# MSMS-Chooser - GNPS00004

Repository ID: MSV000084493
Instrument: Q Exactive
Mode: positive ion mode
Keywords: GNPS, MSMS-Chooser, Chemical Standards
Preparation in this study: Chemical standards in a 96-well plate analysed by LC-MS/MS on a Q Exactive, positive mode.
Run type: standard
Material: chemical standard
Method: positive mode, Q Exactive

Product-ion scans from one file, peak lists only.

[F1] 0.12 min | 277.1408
63.8979 (37), 71.0993 (36), 80.0642 (42), 84.9605 (59), 221.1171 (49), 235.1698 (96), 262.9290 (111), 277.1414 (999)

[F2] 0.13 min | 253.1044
98.9846 (85), 101.1261 (81), 101.8923 (81), 104.1075 (104), 117.9107 (95), 123.0419 (164), 123.0809 (87), 181.0844 (115), 195.0998 (132), 224.9398 (177), 253.1051 (999)

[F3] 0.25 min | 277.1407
84.9109 (29), 172.9953 (29), 203.1042 (32), 219.0995 (41), 221.1166 (36), 253.2992 (33), 262.9290 (137), 277.1412 (999)

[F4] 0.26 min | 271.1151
52.0676 (172), 56.9964 (158), 84.9604 (209), 123.0421 (597), 137.0576 (281), 143.0701 (211), 155.0624 (183), 167.0547 (220), 186.2218 (331), 197.0788 (769), 239.0884 (230), 260.9327 (276), 271.1157 (999)
